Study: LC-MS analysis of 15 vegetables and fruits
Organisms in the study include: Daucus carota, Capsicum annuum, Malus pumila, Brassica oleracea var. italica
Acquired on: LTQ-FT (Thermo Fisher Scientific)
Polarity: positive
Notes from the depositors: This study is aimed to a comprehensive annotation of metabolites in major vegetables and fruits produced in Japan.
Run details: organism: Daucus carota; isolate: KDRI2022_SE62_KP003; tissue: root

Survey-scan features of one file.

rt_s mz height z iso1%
823 255.097 7.9e4 - -
823 619.217 7.8e4 - -
825 707.222 1.1e5 - -
831 580.153 5.2e5 1 22
831 236.149 4.4e5 - -
835 249.037 4.7e5 - -
835 193.070 4.2e5 - -
835 864.316 3.9e5 - -
835 685.238 3.0e5 - -
835 885.246 2.8e5 - -
835 523.206 2.0e5 - -
835 545.132 1.3e5 - -
838 348.070 1.5e6 - -
838 664.115 1.4e6 1 21
838 328.160 1.3e6 - -
838 256.081 3.1e5 - -
838 325.042 2.9e5 - -
838 677.022 2.9e5 - -
838 675.749 2.7e5 - -
838 667.168 2.5e5 - -
838 332.562 2.4e5 - -
838 614.738 2.0e5 - -
838 612.645 1.8e5 - -
838 614.008 1.7e5 - -
838 750.201 1.5e5 - -
838 748.639 1.5e5 - -
838 964.822 1.4e5 - -
838 674.480 1.3e5 - -
838 516.193 1.3e5 - -
838 967.421 1.2e5 - -
838 843.097 1.2e5 - -
838 610.567 1.1e5 - -
838 959.663 8.9e4 - -
838 1124.104 7.5e4 - -
838 847.066 6.8e4 - -
842 460.202 1.3e6 1 15
842 650.206 5.1e5 - -
842 298.149 1.6e5 - -
842 615.792 9.3e4 - -
846 326.144 2.4e5 - -
846 256.129 1.5e5 - -
856 381.079 1.0e6 - -
869 322.113 3.4e5 1 13
871 237.060 5.5e5 1 11
871 585.105 4.9e5 1 23
871 242.990 4.9e5 1 8
871 250.092 1.6e5 1 9
871 187.023 1.1e5 - -
873 222.060 4.8e5 1 9
873 447.016 1.5e5 - -
876 564.176 3.4e5 1 21
876 601.069 8.6e4 1 25
881 354.085 3.6e5 1 12
890 492.174 4.9e5 1 20
892 531.063 6.8e4 1 19
899 360.149 1.1e6 - -
912 589.068 1.3e5 1 24
919 751.132 7.2e4 1 29
919 588.060 6.6e4 - -
928 230.990 3.9e5 1 8
932 210.060 3.5e5 1 7
932 437.971 1.1e5 - -
932 438.979 1.1e5 1 17
932 423.016 1.0e5 1 16
936 409.018 1.4e5 1 15
939 193.034 1.4e5 - -
1189 522.201 9.6e4 1 21
1219 308.090 1.8e6 - -
1228 386.107 6.2e5 1 20
1228 437.971 1.5e5 - -
1232 374.107 3.9e5 1 15
1232 210.060 2.4e5 - -
1232 193.034 2.3e5 - -
1232 409.018 1.2e5 - -
1232 438.979 9.8e4 - -
1232 234.061 7.3e4 - -
1232 230.990 7.2e4 - -
1243 182.081 1.4e5 - -
1248 524.196 2.8e5 1 25
1252 332.133 4.0e5 1 15
1303 474.217 8.7e4 1 24
1307 307.083 3.3e5 2 24
1307 613.158 2.2e5 1 27
1420 245.076 1.1e5 - -
1434 398.201 1.3e5 1 19
1434 132.102 7.5e4 - -
1436 474.217 2.1e5 1 21
1466 182.081 3.9e5 1 9
1466 524.196 1.9e5 1 24
1466 363.154 7.2e4 - -
1484 474.217 1.3e5 1 22
1490 677.021 6.7e4 - -
1493 268.103 1.1e6 1 10
1530 538.126 2.3e5 1 23
1600 538.126 3.8e5 1 23
1600 314.144 1.2e5 1 13
1737 334.149 7.7e4 1 17
1753 599.157 7.7e5 1 27
1753 615.131 2.3e5 1 29
1753 327.047 1.7e5 1 13
1753 311.073 1.4e5 1 13
1756 289.091 5.8e5 1 16
1758 454.170 1.1e6 1 26
1758 613.876 7.3e4 - -
1763 166.086 1.0e6 1 10
1763 207.112 2.7e5 1 12
1763 673.219 1.2e5 - -
1763 677.022 1.1e5 - -
1763 614.740 9.8e4 - -
1763 750.203 8.0e4 - -
1763 674.483 7.9e4 - -
1763 526.227 7.8e4 - -
1763 748.640 7.3e4 - -
1763 508.202 6.6e4 - -
1767 586.211 6.2e5 1 29
1767 547.247 1.3e5 - -
1767 331.164 7.3e4 - -
1767 685.277 6.8e4 - -
1771 482.200 7.9e4 - -
1777 459.089 2.4e5 1 21
1777 443.115 2.1e5 1 19
1780 421.133 3.0e5 1 19
1782 466.191 1.1e5 1 19
1827 220.118 2.1e5 1 9
1830 461.209 6.6e4 1 20
1859 837.034 2.4e5 3 113
1955 474.172 3.1e5 1 24
1955 514.214 1.6e5 1 24
1966 536.196 1.1e5 1 23
1978 298.096 3.6e5 1 11
1978 772.886 9.9e4 2 77
1989 660.169 1.9e5 1 33
1989 707.181 8.7e4 1 39
1993 413.141 1.4e5 1 19
2047 585.265 1.0e5 - -
2047 246.123 7.8e4 - -
2052 205.097 1.4e6 1 13
2052 409.186 3.7e5 1 25
2052 188.070 2.2e5 1 11
2057 571.155 4.5e5 1 32
2061 873.327 2.4e5 1 49
2061 593.196 1.3e5 1 27
2065 651.227 4.9e5 1 34
2065 686.264 2.6e5 - -
2065 384.092 1.0e5 - -
2065 489.175 8.6e4 1 28
2069 797.285 8.3e4 1 40
2072 679.270 6.9e4 1 34
2078 492.207 2.1e5 1 23
2083 787.133 1.2e5 1 19
2083 787.533 1.1e5 - -
2083 787.333 9.4e4 - -
2083 787.735 7.0e4 - -
2089 375.091 7.8e5 1 18
2089 420.149 1.6e5 1 19
2093 397.073 1.2e5 1 15
2093 771.157 1.0e5 - -
2093 413.047 9.9e4 1 17
2113 433.133 1.5e5 1 19
2113 478.191 1.4e5 1 24
2121 342.175 6.8e4 - -
2126 319.151 2.9e5 - -
2152 652.810 7.7e4 - -
2157 295.128 1.1e5 1 16
2163 439.157 7.3e4 - -
2184 433.133 4.6e6 1 20
2184 887.242 5.8e5 1 41
2184 478.191 5.8e5 1 23
2184 455.115 4.4e5 1 22
2184 471.089 3.0e5 1 19
2184 903.215 2.8e5 1 37
2184 882.287 1.0e5 1 47
2184 865.259 8.3e4 1 41
2184 910.317 6.8e4 1 40
2197 501.160 1.7e5 1 24
2197 737.228 1.5e5 1 40
2200 772.265 8.4e4 1 38
2244 355.102 9.2e6 1 18
2244 372.128 7.5e5 1 19
2244 726.223 5.8e5 1 37
2244 400.160 2.8e5 1 22
2244 731.179 1.5e5 1 37
2244 736.157 1.1e5 2 61
2244 728.172 7.8e4 2 99
2244 913.205 7.7e4 2 66
2244 393.058 7.5e4 1 17
2247 559.109 1.2e5 2 53
2247 1087.251 7.0e4 1 47
2262 659.818 2.7e5 - -
2266 406.206 8.3e4 - -
2266 420.186 6.9e4 - -
2271 489.175 4.4e5 1 27
2276 524.212 1.7e5 1 30
2281 423.179 8.0e4 1 18
2286 521.201 1.1e6 1 30
2286 556.238 7.5e5 1 30
2286 577.167 1.4e5 1 31
2286 584.270 1.2e5 1 28
2286 561.193 1.1e5 1 32
2292 380.191 1.2e5 1 15
